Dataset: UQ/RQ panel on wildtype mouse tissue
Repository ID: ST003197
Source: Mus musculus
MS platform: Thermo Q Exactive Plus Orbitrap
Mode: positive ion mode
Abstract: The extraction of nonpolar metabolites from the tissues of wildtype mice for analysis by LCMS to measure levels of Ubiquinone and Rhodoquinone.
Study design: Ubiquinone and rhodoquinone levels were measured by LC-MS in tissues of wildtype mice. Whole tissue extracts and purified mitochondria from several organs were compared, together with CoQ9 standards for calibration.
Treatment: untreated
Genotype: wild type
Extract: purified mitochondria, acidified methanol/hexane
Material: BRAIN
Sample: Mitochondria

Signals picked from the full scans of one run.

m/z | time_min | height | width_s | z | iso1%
760.872 | 10.72 | 7.5e4 | 1 | - | -
719.551 | 10.73 | 4.0e4 | 3 | - | -
813.677 | 10.73 | 1.4e5 | 3 | - | -
907.525 | 10.73 | 5.7e4 | 2 | - | -
940.469 | 10.73 | 4.3e4 | 3 | - | -
734.297 | 10.73 | 4.1e4 | 1 | - | -
773.535 | 10.73 | 1.1e5 | 6 | - | -
770.518 | 10.73 | 9.6e4 | 3 | 1 | 51
842.565 | 10.73 | 5.0e4 | 2 | - | -
861.519 | 10.74 | 7.6e4 | 11 | 1 | 87
857.522 | 10.74 | 4.3e4 | 3 | - | -
792.309 | 10.74 | 7.3e4 | 3 | - | -
799.537 | 10.74 | 5.5e4 | 1 | - | -
901.558 | 10.74 | 3.8e4 | 1 | - | -
844.570 | 10.74 | 5.1e4 | 6 | 1 | 53
856.507 | 10.74 | 4.8e4 | 1 | - | -
744.552 | 10.75 | 1.5e5 | 47 | - | -
822.606 | 10.75 | 5.5e4 | 1 | - | -
857.515 | 10.75 | 3.8e4 | 1 | - | -
798.551 | 10.75 | 1.2e5 | 2 | 1 | 37
718.542 | 10.75 | 8.3e4 | 5 | - | -
848.457 | 10.75 | 8.2e4 | 4 | - | -
928.584 | 10.76 | 4.9e4 | 7 | - | -
907.540 | 10.76 | 4.8e4 | 2 | - | -
842.564 | 10.76 | 4.7e4 | 10 | - | -
855.564 | 10.76 | 5.1e4 | 1 | - | -
866.476 | 10.76 | 4.1e4 | 3 | - | -
813.702 | 10.77 | 1.6e5 | 2 | - | -
942.475 | 10.77 | 3.8e4 | 6 | - | -
828.552 | 10.77 | 6.8e4 | 1 | - | -
889.568 | 10.78 | 4.6e4 | 1 | - | -
862.528 | 10.79 | 6.0e4 | 4 | - | -
884.535 | 10.79 | 1.2e5 | 2 | - | -
800.540 | 10.79 | 5.1e4 | 4 | - | -
813.676 | 10.80 | 1.5e5 | 1 | - | -
813.549 | 10.80 | 1.2e5 | 1 | - | -
798.562 | 10.80 | 1.2e5 | 2 | - | -
718.554 | 10.80 | 7.6e4 | 6 | - | -
822.606 | 10.80 | 5.5e4 | 2 | - | -
708.528 | 10.80 | 3.8e4 | 1 | - | -
844.557 | 10.80 | 5.0e4 | 1 | - | -
722.559 | 10.80 | 3.7e4 | 5 | - | -
770.547 | 10.80 | 9.0e4 | 1 | - | -
771.509 | 10.81 | 4.0e4 | 1 | - | -
866.467 | 10.81 | 3.8e4 | 1 | - | -
734.778 | 10.81 | 5.9e4 | 11 | - | -
734.670 | 10.82 | 1.1e5 | 3 | - | -
883.534 | 10.82 | 8.7e4 | 5 | - | -
856.511 | 10.82 | 5.2e4 | 1 | - | -
889.565 | 10.82 | 5.1e4 | 3 | - | -
830.499 | 10.82 | 1.8e5 | 1 | - | -
884.558 | 10.82 | 1.1e5 | 2 | - | -
852.499 | 10.82 | 5.4e4 | 2 | - | -
735.673 | 10.82 | 5.3e4 | 5 | - | -
901.557 | 10.83 | 4.0e4 | 8 | - | -
866.474 | 10.83 | 4.0e4 | 5 | - | -
798.574 | 10.84 | 9.8e4 | 1 | - | -
708.531 | 10.84 | 3.9e4 | 3 | - | -
813.525 | 10.84 | 1.3e5 | 1 | - | -
793.246 | 10.84 | 8.4e4 | 1 | - | -
800.548 | 10.84 | 4.5e4 | 1 | - | -
813.675 | 10.84 | 1.8e5 | 2 | - | -
813.547 | 10.84 | 1.2e5 | 10 | - | -
821.595 | 10.84 | 1.2e5 | 55 | - | -
773.514 | 10.85 | 8.1e4 | 1 | - | -
771.517 | 10.85 | 4.3e4 | 2 | - | -
813.700 | 10.86 | 1.8e5 | 1 | - | -
886.566 | 10.86 | 7.9e4 | 3 | - | -
908.521 | 10.86 | 7.4e4 | 12 | - | -
761.874 | 10.86 | 5.1e4 | 6 | - | -
819.577 | 10.86 | 9.9e4 | 16 | - | -
910.541 | 10.86 | 6.1e4 | 8 | - | -
799.547 | 10.86 | 4.7e4 | 5 | - | -
900.545 | 10.87 | 5.6e4 | 2 | - | -
928.580 | 10.87 | 3.9e4 | 1 | - | -
882.515 | 10.87 | 1.3e5 | 2 | - | -
760.292 | 10.87 | 7.2e4 | 10 | - | -
701.534 | 10.87 | 9.0e4 | 33 | - | -
898.488 | 10.88 | 5.4e4 | 3 | - | -
863.529 | 10.88 | 3.9e4 | 2 | - | -
758.228 | 10.88 | 7.1e4 | 2 | - | -
745.556 | 10.88 | 3.9e4 | 7 | - | -
813.675 | 10.88 | 1.7e5 | 2 | - | -
900.557 | 10.88 | 4.7e4 | 4 | - | -
761.301 | 10.88 | 4.0e4 | 2 | - | -
889.566 | 10.89 | 5.1e4 | 2 | - | -
799.547 | 10.89 | 4.4e4 | 2 | - | -
738.568 | 10.89 | 3.7e4 | 2 | - | -
828.551 | 10.89 | 6.6e4 | 6 | - | -
883.534 | 10.89 | 8.5e4 | 7 | - | -
822.589 | 10.89 | 5.1e4 | 5 | - | -
877.553 | 10.90 | 9.5e4 | 2 | - | -
735.673 | 10.90 | 6.1e4 | 2 | - | -
813.700 | 10.90 | 1.8e5 | 3 | - | -
852.493 | 10.90 | 4.6e4 | 3 | - | -
889.576 | 10.90 | 4.2e4 | 1 | - | -
883.513 | 10.90 | 8.9e4 | 2 | - | -
745.569 | 10.90 | 4.2e4 | 1 | - | -
798.590 | 10.90 | 1.1e5 | 7 | - | -
758.225 | 10.90 | 7.5e4 | 6 | - | -
903.597 | 10.90 | 7.3e4 | 2 | - | -
908.522 | 10.91 | 7.2e4 | 5 | - | -
875.496 | 10.91 | 4.9e4 | 4 | - | -
886.548 | 10.91 | 6.0e4 | 3 | - | -
759.220 | 10.91 | 5.5e4 | 17 | - | -
866.478 | 10.91 | 5.3e4 | 5 | - | -
906.618 | 10.92 | 6.8e4 | 2 | - | -
717.536 | 10.92 | 6.0e4 | 9 | - | -
799.542 | 10.92 | 3.8e4 | 1 | - | -
735.674 | 10.93 | 5.2e4 | 6 | - | -
718.559 | 10.93 | 7.5e4 | 11 | 1 | 34
942.471 | 10.93 | 4.2e4 | 6 | - | -
793.033 | 10.93 | 4.0e4 | 1 | - | -
885.541 | 10.94 | 1.1e5 | 3 | - | -
793.246 | 10.94 | 1.1e5 | 4 | - | -
738.561 | 10.94 | 4.3e4 | 2 | - | -
845.466 | 10.94 | 3.9e4 | 1 | - | -
722.558 | 10.94 | 4.9e4 | 1 | - | -
943.482 | 10.94 | 4.6e4 | 1 | - | -
903.571 | 10.94 | 6.9e4 | 34 | - | -
772.579 | 10.95 | 1.0e5 | 13 | 1 | 61
908.536 | 10.96 | 7.2e4 | 1 | - | -
804.031 | 10.96 | 5.5e4 | 15 | - | -
915.461 | 10.96 | 5.9e4 | 12 | - | -
889.571 | 10.96 | 4.2e4 | 1 | - | -
898.722 | 10.96 | 3.9e4 | 1 | - | -
884.445 | 10.96 | 9.4e4 | 8 | - | -
916.445 | 10.96 | 6.9e4 | 1 | - | -
862.510 | 10.97 | 1.1e5 | 20 | - | -
803.539 | 10.97 | 5.7e4 | 2 | - | -
908.533 | 10.97 | 7.3e4 | 1 | - | -
822.590 | 10.97 | 5.1e4 | 3 | - | -
900.557 | 10.98 | 3.7e4 | 3 | - | -
877.516 | 10.98 | 1.1e5 | 2 | - | -
888.588 | 10.98 | 8.4e4 | 2 | - | -
874.489 | 10.98 | 6.3e4 | 1 | - | -
898.485 | 10.98 | 5.3e4 | 7 | - | -
722.558 | 10.98 | 4.2e4 | 1 | - | -
861.520 | 10.98 | 1.0e5 | 13 | - | -
895.471 | 10.98 | 7.7e4 | 11 | - | -
916.454 | 10.98 | 7.2e4 | 8 | - | -
874.489 | 10.98 | 6.9e4 | 3 | - | -
792.072 | 10.98 | 4.2e4 | 1 | - | -
734.777 | 10.99 | 5.4e4 | 8 | - | -
833.245 | 10.99 | 4.0e4 | 5 | - | -
845.462 | 10.99 | 4.7e4 | 3 | - | -
910.534 | 10.99 | 4.2e4 | 1 | - | -
943.474 | 10.99 | 6.2e4 | 7 | - | -
908.519 | 11.00 | 6.8e4 | 3 | - | -
918.456 | 11.00 | 5.0e4 | 2 | - | -
883.535 | 11.00 | 8.9e4 | 3 | - | -
787.472 | 11.00 | 3.7e4 | 1 | - | -
819.583 | 11.00 | 7.4e4 | 1 | - | -
868.475 | 11.00 | 4.5e4 | 8 | - | -
829.542 | 11.00 | 4.3e4 | 3 | - | -
813.700 | 11.00 | 1.9e5 | 5 | - | -
917.460 | 11.00 | 6.1e4 | 8 | - | -
896.472 | 11.00 | 5.6e4 | 7 | - | -
841.572 | 11.01 | 6.5e4 | 1 | - | -
864.512 | 11.01 | 5.7e4 | 10 | - | -
945.479 | 11.01 | 4.1e4 | 4 | - | -
821.011 | 11.01 | 6.7e4 | 6 | - | -
910.532 | 11.01 | 4.9e4 | 1 | - | -
792.074 | 11.01 | 4.7e4 | 1 | - | -
916.444 | 11.01 | 6.6e4 | 1 | - | -
885.435 | 11.01 | 5.9e4 | 3 | - | -
898.725 | 11.01 | 4.5e4 | 3 | - | -
703.566 | 11.02 | 1.0e5 | 14 | - | -
945.482 | 11.02 | 4.8e4 | 2 | - | -
813.674 | 11.02 | 1.8e5 | 1 | - | -
779.555 | 11.02 | 6.8e4 | 1 | - | -
883.542 | 11.02 | 6.3e4 | 1 | - | -
875.491 | 11.02 | 4.5e4 | 4 | - | -
734.671 | 11.02 | 1.1e5 | 11 | - | -
863.519 | 11.02 | 7.7e4 | 11 | - | -
944.482 | 11.03 | 5.9e4 | 13 | - | -
793.156 | 11.03 | 3.8e4 | 1 | - | -
889.571 | 11.03 | 4.1e4 | 1 | - | -
798.592 | 11.03 | 1.1e5 | 5 | - | -
805.561 | 11.03 | 7.4e4 | 1 | - | -
760.291 | 11.03 | 7.1e4 | 9 | - | -
906.595 | 11.03 | 5.6e4 | 10 | - | -
822.015 | 11.03 | 3.9e4 | 1 | - | -
899.493 | 11.03 | 3.8e4 | 3 | - | -
821.607 | 11.03 | 8.7e4 | 1 | - | -
799.545 | 11.03 | 4.2e4 | 6 | - | -
885.435 | 11.04 | 6.1e4 | 1 | - | -
840.556 | 11.04 | 1.1e5 | 1 | - | -
741.530 | 11.04 | 8.6e4 | 11 | - | -
803.546 | 11.04 | 5.1e4 | 1 | - | -
888.589 | 11.05 | 8.3e4 | 1 | - | -
821.584 | 11.05 | 7.7e4 | 1 | - | -
802.566 | 11.05 | 4.2e4 | 1 | - | -
885.544 | 11.05 | 1.1e5 | 9 | - | -
822.589 | 11.05 | 5.4e4 | 5 | - | -
735.673 | 11.05 | 5.6e4 | 3 | - | -
663.454 | 11.06 | 8.5e4 | 59 | - | -
761.874 | 11.06 | 5.4e4 | 3 | - | -
805.571 | 11.06 | 8.1e4 | 2 | - | -
890.460 | 11.06 | 7.7e4 | 3 | - | -
